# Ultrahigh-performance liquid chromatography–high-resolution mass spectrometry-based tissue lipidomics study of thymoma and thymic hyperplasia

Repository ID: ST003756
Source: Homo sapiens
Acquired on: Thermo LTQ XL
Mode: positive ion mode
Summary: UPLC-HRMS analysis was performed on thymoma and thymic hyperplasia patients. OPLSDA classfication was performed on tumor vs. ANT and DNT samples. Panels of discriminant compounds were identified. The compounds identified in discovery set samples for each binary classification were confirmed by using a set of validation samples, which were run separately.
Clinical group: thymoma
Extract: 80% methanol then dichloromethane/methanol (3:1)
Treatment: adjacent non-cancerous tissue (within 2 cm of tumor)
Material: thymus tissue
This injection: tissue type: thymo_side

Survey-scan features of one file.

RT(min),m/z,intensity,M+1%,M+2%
14.93,705.719,6.1e3,-,-
14.93,1153.825,6.1e3,82,-
14.93,692.616,4.6e3,-,-
14.93,788.614,4.4e3,-,-
14.93,1000.813,4.0e3,-,-
14.93,764.572,3.5e3,-,-
14.93,429.317,3.4e3,-,-
14.93,116.081,3.1e3,-,-
14.94,798.678,2.0e4,51,-
14.94,580.600,8.5e3,50,-
14.94,151.061,4.7e3,-,-
14.94,272.937,3.8e3,-,-
14.96,956.788,2.7e4,58,-
14.96,191.085,4.5e3,-,-
14.96,726.621,3.6e3,-,-
14.98,931.776,1.3e4,-,-
14.98,251.143,1.1e4,-,-
14.98,679.707,7.0e3,59,-
14.98,716.637,6.5e3,68,-
14.98,936.761,3.1e3,-,-
14.99,744.668,9.6e3,42,-
14.99,657.583,8.4e3,-,-
14.99,870.690,7.7e3,65,-
14.99,624.234,4.2e3,-,-
14.99,881.716,3.1e3,-,-
15.01,773.273,6.5e4,-,-
15.01,844.675,1.6e4,42,-
15.01,928.756,1.3e4,66,-
15.01,818.659,6.6e3,40,-
15.01,800.303,5.9e3,56,-
15.01,194.060,5.9e3,-,-
15.01,808.699,5.3e3,-,-
15.01,992.844,5.2e3,63,-
15.01,228.195,3.9e3,-,-
15.01,760.620,3.8e3,-,-
15.01,586.539,3.6e3,-,-
15.03,803.698,1.4e4,50,-
15.03,894.690,6.4e3,-,-
15.05,974.747,3.0e4,61,19
15.05,660.663,1.4e4,39,-
15.05,902.741,8.8e3,71,-
15.05,670.608,6.5e3,55,-
15.05,815.558,4.6e3,94,-
15.05,818.674,3.7e3,-,-
15.06,816.640,7.4e3,-,-
15.06,273.493,6.8e3,-,-
15.06,198.688,6.1e3,-,-
15.08,885.661,6.2e4,45,11
15.08,837.679,5.3e4,42,11
15.08,774.271,4.0e4,37,14
15.08,608.632,1.1e4,32,-
15.08,203.927,9.3e3,-,-
15.08,953.646,9.1e3,51,-
15.08,1019.641,6.6e3,76,-
15.08,899.711,4.4e3,-,-
15.08,204.178,4.1e3,-,-
15.08,618.206,3.3e3,-,-
15.10,667.669,2.8e4,42,12
15.10,816.663,1.5e4,-,-
15.10,827.675,1.0e4,119,-
15.10,198.692,7.6e3,-,-
15.10,794.758,4.8e3,-,-
15.10,925.654,3.7e3,-,-
15.10,636.554,3.3e3,-,-
15.10,815.446,3.1e3,-,-
15.11,682.596,2.3e4,44,-
15.11,736.643,2.2e4,47,-
15.11,912.761,2.1e4,41,-
15.11,708.611,1.5e4,54,-
15.11,604.600,6.9e3,-,-
15.11,815.831,6.6e3,-,-
15.11,828.690,4.2e3,-,-
15.13,710.627,3.9e4,35,-
15.13,805.810,1.4e4,50,-
15.13,196.807,1.0e4,-,-
15.13,482.951,8.8e3,76,-
15.13,643.632,8.4e3,-,-
15.13,734.627,7.8e3,-,-
15.13,762.659,7.0e3,54,-
15.15,940.793,2.7e4,53,-
15.15,828.644,1.2e4,64,-
15.15,196.806,1.0e4,-,-
15.15,886.746,1.0e4,53,-
15.15,599.578,8.7e3,-,-
15.15,860.730,5.2e3,-,-
15.15,123.091,4.1e3,-,-
15.15,268.299,4.0e3,-,-
15.15,549.569,4.0e3,-,-
15.15,701.251,3.7e3,-,-
15.15,923.771,3.4e3,-,-
15.15,809.703,3.1e3,-,-
15.16,532.543,1.5e4,40,-
15.16,676.657,4.9e3,62,-
15.16,852.644,4.2e3,-,-
15.16,838.708,4.0e3,-,-
15.16,936.805,3.9e3,-,-
15.18,950.798,8.9e3,-,-
15.18,746.626,7.4e3,-,-
15.18,198.693,6.3e3,-,-
15.18,569.567,4.5e3,-,-
15.18,429.299,4.0e3,-,-
15.18,618.188,3.7e3,-,-
15.20,101.030,4.6e4,-,-
15.20,802.630,4.2e4,40,13
15.20,907.215,8.7e3,83,-
15.20,938.778,8.4e3,110,-
15.20,648.662,8.1e3,59,-
15.20,796.700,7.0e3,52,-
15.20,922.767,6.0e3,-,-
15.20,948.281,5.4e3,-,-
15.20,947.281,4.7e3,-,-
15.20,670.595,4.0e3,-,-
15.20,955.775,3.7e3,-,-
15.20,566.547,3.1e3,-,-
15.21,957.266,1.6e4,64,60
15.21,100.111,1.6e4,-,-
15.21,908.230,1.3e4,-,-
15.21,136.061,1.0e4,-,-
15.21,907.305,1.0e4,85,-
15.21,151.096,6.0e3,-,-
15.21,949.281,5.5e3,-,-
15.21,121.120,5.0e3,-,-
15.21,980.788,4.1e3,77,-
15.21,965.918,3.2e3,-,-
15.23,384.934,7.0e3,-,-
15.23,976.813,6.2e3,61,-
15.23,951.802,5.7e3,-,-
15.23,963.317,5.0e3,-,-
15.23,834.675,4.3e3,-,-
15.23,586.538,3.6e3,-,-
15.23,881.761,3.5e3,-,-
15.23,924.783,3.4e3,-,-
15.23,161.070,3.3e3,-,-
15.25,620.632,4.4e4,36,7
15.25,822.714,1.3e4,55,-
15.25,795.687,7.2e3,-,-
15.25,622.648,3.8e3,-,-
15.25,786.658,3.6e3,-,-
15.26,665.689,1.0e4,62,-
15.26,878.740,9.5e3,48,-
15.26,701.568,6.4e3,-,-
15.26,654.600,3.7e3,-,-
15.26,853.729,3.3e3,-,-
15.26,1070.322,3.2e3,-,-
15.28,597.599,1.2e4,-,-
15.28,874.650,8.4e3,44,-
15.28,644.636,4.3e3,-,-
15.28,166.086,3.8e3,-,-
15.28,852.726,3.7e3,-,-
15.28,949.792,3.2e3,-,-
15.30,223.148,8.5e3,-,-
15.30,909.711,6.9e3,42,-
15.30,198.695,4.5e3,-,-
15.30,782.684,3.8e3,-,-
15.30,747.630,3.6e3,-,-
15.32,958.804,6.9e4,50,-
15.32,904.758,6.0e4,50,-
15.32,250.956,4.8e4,-,-
15.32,123.055,4.6e4,-,-
15.32,930.773,3.4e4,56,-
15.32,862.746,9.8e3,59,-
15.32,724.642,9.7e3,-,-
15.32,964.794,5.0e3,80,-
15.32,848.730,4.6e3,43,-
15.32,359.010,3.7e3,-,-
15.32,157.133,3.4e3,-,-
15.32,818.587,3.3e3,-,-
15.33,856.713,3.7e4,52,14
15.33,596.596,2.9e4,-,-
15.33,715.584,1.2e4,-,-
15.33,696.611,6.4e3,38,-
15.33,966.809,6.1e3,90,-
15.33,664.657,5.8e3,36,-
15.33,906.727,4.0e3,-,-
15.33,174.127,4.0e3,-,-
15.33,338.341,3.7e3,-,-
15.33,935.725,3.4e3,51,-
15.33,472.485,3.2e3,-,-
15.35,760.642,1.4e4,-,-
15.35,982.804,8.4e3,52,-
15.35,722.626,3.6e3,-,-
15.37,636.627,2.6e4,35,-
15.37,880.712,1.4e4,61,-
15.37,804.681,9.3e3,41,-
15.37,681.685,5.9e3,-,-
15.38,294.981,6.9e3,-,-
15.38,716.588,5.9e3,-,-
15.38,751.664,3.4e3,-,-
15.40,125.107,1.8e4,-,-
15.40,918.801,9.6e3,-,-
15.40,668.616,6.8e3,37,-
15.40,629.603,5.5e3,-,-
15.40,732.829,5.4e3,58,-
15.40,936.821,5.0e3,76,-
15.40,694.632,4.2e3,-,-
15.40,919.733,3.6e3,48,-
15.42,670.633,7.0e4,38,6
15.42,942.809,6.4e4,49,14
15.42,914.778,4.6e4,53,-
15.42,888.762,3.6e4,57,-
